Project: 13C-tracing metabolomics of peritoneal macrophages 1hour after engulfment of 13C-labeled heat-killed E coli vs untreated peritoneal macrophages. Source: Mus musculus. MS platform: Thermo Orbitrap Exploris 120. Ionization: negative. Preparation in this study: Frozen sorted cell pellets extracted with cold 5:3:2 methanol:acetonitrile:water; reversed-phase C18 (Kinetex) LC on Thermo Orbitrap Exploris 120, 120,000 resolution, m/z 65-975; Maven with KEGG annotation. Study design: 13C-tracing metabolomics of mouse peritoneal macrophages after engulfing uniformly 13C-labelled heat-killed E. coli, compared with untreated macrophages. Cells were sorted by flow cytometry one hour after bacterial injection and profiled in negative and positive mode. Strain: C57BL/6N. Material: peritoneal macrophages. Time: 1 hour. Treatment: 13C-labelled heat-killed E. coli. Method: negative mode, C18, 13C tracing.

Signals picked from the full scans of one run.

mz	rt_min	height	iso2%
417.212	1.99	1.2e6	-
227.165	2.00	4.5e6	-
229.181	2.01	1.9e6	-
277.145	2.01	1.6e6	-
666.060	2.02	3.4e6	12
215.165	2.02	2.1e6	-
143.108	2.02	2.9e6	-
223.028	2.03	3.2e6	-
239.060	2.03	9.1e6	9
293.176	2.03	1.7e6	-
240.059	2.03	1.4e6	-
283.192	2.05	1.8e6	-
285.207	2.06	4.1e6	-
243.197	2.07	4.9e6	-
239.129	2.07	3.2e6	-
446.171	2.08	1.4e6	-
341.233	2.08	1.2e6	-
810.529	2.08	1.2e6	-
299.223	2.10	1.6e6	-
313.239	2.10	1.1e6	-
473.218	2.10	1.2e7	5
459.203	2.10	2.9e6	-
241.181	2.10	1.4e6	-
157.123	2.10	2.7e7	-
365.164	2.11	4.7e6	-
465.305	2.11	1.3e6	-
255.197	2.11	1.7e7	1
211.134	2.11	1.2e7	-
487.419	2.11	5.1e6	6
463.328	2.11	1.6e6	-
78.919	2.11	1.3e6	-
585.492	2.12	1.6e6	-
112.986	2.12	1.4e6	-
145.963	2.13	2.5e6	-
112.986	2.14	1.6e6	-
171.139	2.14	1.3e6	-
257.212	2.14	1.6e6	-
78.919	2.14	1.3e6	-
426.877	2.15	1.4e6	-
269.212	2.16	3.1e6	-
428.874	2.16	2.6e6	81
432.868	2.16	1.1e6	-
225.150	2.16	1.1e6	-
315.254	2.17	1.0e7	-
257.176	2.17	3.6e7	1
313.079	2.17	7.9e6	14
587.471	2.17	4.8e6	8
563.381	2.17	2.1e6	-
314.078	2.17	1.3e6	-
297.047	2.17	1.1e6	-
134.895	2.18	5.2e6	-
604.462	2.18	1.9e6	-
865.502	2.19	8.1e6	19
80.917	2.19	1.3e6	-
325.239	2.19	1.0e6	-
449.295	2.19	1.8e6	-
375.294	2.20	4.6e7	3
171.139	2.20	3.4e7	-
365.218	2.20	3.1e7	6
305.197	2.20	2.5e7	1
351.203	2.20	1.5e7	2
501.435	2.20	8.6e6	6
519.391	2.20	5.1e6	8
425.185	2.20	3.9e6	12
477.344	2.20	3.1e6	-
411.170	2.20	2.2e6	-
473.385	2.20	1.5e6	-
389.309	2.20	1.8e8	-
841.502	2.20	1.0e7	-
534.410	2.20	4.2e6	-
403.289	2.20	2.5e6	-
618.477	2.20	1.7e6	-
407.266	2.20	1.6e6	-
392.309	2.20	1.4e6	-
762.585	2.20	1.1e6	-
243.197	2.21	2.0e6	-
574.451	2.21	1.3e6	-
116.929	2.21	2.3e7	-
112.986	2.21	2.4e6	-
791.487	2.21	1.4e6	18
377.299	2.21	1.1e6	-
271.228	2.22	7.0e6	-
761.581	2.22	2.3e6	-
307.194	2.22	1.6e6	-
327.254	2.22	7.5e6	-
134.895	2.22	6.8e6	-
846.623	2.22	1.9e6	-
306.197	2.23	1.6e6	-
390.312	2.23	4.3e7	-
817.503	2.23	2.7e7	13
533.406	2.23	1.2e7	-
823.523	2.23	1.6e6	-
389.293	2.23	1.3e6	41
90.834	2.23	1.1e6	-
114.934	2.23	1.9e6	-
116.929	2.24	4.2e7	-
867.518	2.24	1.0e7	-
269.212	2.24	3.9e6	-
361.278	2.24	2.6e6	-
767.487	2.24	1.6e6	-
78.919	2.24	1.4e6	-
701.594	2.24	1.3e6	-
134.895	2.25	5.2e6	-
391.315	2.25	4.6e6	-
158.939	2.25	2.3e6	-
467.287	2.25	7.8e6	8
391.306	2.25	5.8e6	-
588.467	2.25	4.7e6	6
760.513	2.25	2.7e6	8
453.271	2.25	2.7e6	-
470.261	2.25	2.3e6	-
632.493	2.25	1.0e6	-
116.929	2.26	7.2e7	-
793.503	2.26	1.5e7	14
742.540	2.26	2.0e6	-
843.518	2.27	9.5e6	16
788.545	2.27	5.3e6	11
786.529	2.27	1.9e6	-
114.934	2.27	4.0e6	-
341.270	2.27	1.7e6	-
836.545	2.27	1.4e6	-
743.487	2.28	2.5e6	-
869.534	2.28	2.2e7	18
134.895	2.28	5.7e6	-
366.222	2.28	2.7e6	-
78.919	2.28	1.5e6	-
875.554	2.28	1.3e6	-
116.929	2.29	7.8e7	-
297.244	2.29	6.9e6	-
114.934	2.29	4.0e6	-
136.892	2.29	2.0e6	-
515.450	2.29	1.6e6	-
716.524	2.29	1.5e6	-
185.155	2.29	4.1e6	-
118.927	2.29	2.5e6	-
389.325	2.29	1.1e6	-
769.503	2.31	1.2e7	12
199.170	2.31	4.9e6	-
529.466	2.31	1.8e6	-
114.934	2.31	4.7e6	-
165.041	2.31	4.1e6	-
793.503	2.32	5.4e6	12
134.895	2.32	4.8e6	-
91.169	2.32	1.8e6	-
80.917	2.32	1.5e6	-
881.519	2.32	1.2e6	-
845.534	2.32	1.1e7	18
819.518	2.33	1.4e8	14
91.058	2.33	7.3e6	-
825.538	2.33	6.3e6	11
341.174	2.33	4.9e6	-
158.939	2.33	4.0e6	-
116.929	2.33	9.8e7	-
134.895	2.33	5.7e6	-
743.523	2.33	1.2e6	-
871.550	2.34	3.4e6	17
343.171	2.34	2.1e6	-
205.160	2.36	2.7e6	-
116.929	2.37	1.3e8	-
117.929	2.37	1.5e7	-
158.939	2.37	4.8e6	-
795.518	2.38	6.7e7	14
857.519	2.38	1.7e7	15
114.934	2.38	6.9e6	-
134.895	2.38	5.2e6	-
88.391	2.38	3.3e6	-
801.538	2.38	2.8e6	11
88.503	2.38	1.4e6	-
543.482	2.38	1.0e6	-
883.534	2.38	2.9e7	14
871.549	2.38	7.8e6	20
199.170	2.38	4.6e6	-
213.186	2.38	3.4e6	-
98.171	2.38	1.1e6	-
199.170	2.39	1.4e7	-
529.466	2.39	5.8e6	6
299.259	2.39	1.9e6	-
505.375	2.39	1.2e6	-
827.554	2.39	1.2e6	-
821.534	2.40	2.6e7	15
91.282	2.40	1.1e6	-
116.929	2.41	9.5e7	-
745.503	2.41	8.6e6	12
297.244	2.41	2.3e6	-
443.242	2.41	2.5e6	-
847.549	2.42	2.5e6	13
750.545	2.42	1.1e6	-
112.986	2.44	3.4e6	-
116.929	2.44	1.1e8	-
821.534	2.44	2.8e7	14
117.929	2.44	1.3e7	-
271.228	2.44	2.6e6	-
369.301	2.44	1.9e6	-
91.282	2.44	1.2e6	-
85.836	2.44	1.1e6	-
777.538	2.45	2.6e6	12
771.518	2.45	7.3e7	12
85.725	2.45	3.7e6	-
145.963	2.46	3.5e6	-
80.917	2.46	1.4e6	-
